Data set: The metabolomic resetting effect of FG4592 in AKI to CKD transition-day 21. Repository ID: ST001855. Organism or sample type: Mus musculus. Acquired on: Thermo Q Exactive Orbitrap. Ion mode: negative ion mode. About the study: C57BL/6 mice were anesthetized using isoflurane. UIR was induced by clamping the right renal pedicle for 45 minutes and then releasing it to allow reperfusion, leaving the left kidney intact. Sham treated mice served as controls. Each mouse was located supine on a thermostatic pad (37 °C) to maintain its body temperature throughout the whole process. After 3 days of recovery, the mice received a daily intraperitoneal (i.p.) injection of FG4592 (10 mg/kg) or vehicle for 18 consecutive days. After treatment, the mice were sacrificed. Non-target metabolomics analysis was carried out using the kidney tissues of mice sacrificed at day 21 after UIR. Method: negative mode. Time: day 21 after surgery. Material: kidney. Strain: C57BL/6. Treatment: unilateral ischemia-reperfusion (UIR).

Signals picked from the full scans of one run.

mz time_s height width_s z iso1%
954.471 407 4.9e4 4 3 143
194.923 407 3.1e4 57 - -
272.060 407 2.9e4 4 - -
340.188 407 2.7e4 3 - -
260.104 407 2.6e4 3 - -
218.082 408 2.3e5 5 - -
357.062 408 3.5e4 5 - -
991.292 408 2.9e4 4 - -
347.964 409 5.3e5 4 - -
350.966 409 3.7e5 4 - -
348.965 409 3.3e5 4 - -
355.967 409 2.1e5 4 1 14
467.189 409 1.9e5 4 1 20
640.116 409 8.5e4 4 - -
638.120 409 8.0e4 4 - -
440.170 409 5.3e4 4 - -
991.492 409 3.7e4 4 - -
642.114 409 3.6e4 3 - -
343.967 409 3.5e4 4 - -
160.964 410 3.0e5 6 1 6
124.955 410 2.1e5 6 - -
116.973 410 2.1e5 6 - -
196.941 410 1.6e5 6 - -
126.952 410 1.5e5 6 - -
118.971 410 6.5e4 6 - -
504.119 410 4.0e4 4 - -
118.902 410 2.9e4 4 - -
468.841 410 2.8e4 3 - -
234.903 410 2.8e4 6 - -
198.938 411 1.0e5 6 - -
332.844 411 3.2e4 3 - -
245.094 411 2.8e4 7 - -
317.896 411 2.7e4 3 - -
115.002 411 6.8e4 20 - -
155.070 411 3.3e4 18 - -
152.045 411 2.6e4 37 - -
87.007 412 5.3e5 33 - -
171.946 412 3.1e5 171 - -
150.041 412 2.6e4 13 - -
117.018 412 2.6e5 12 - -
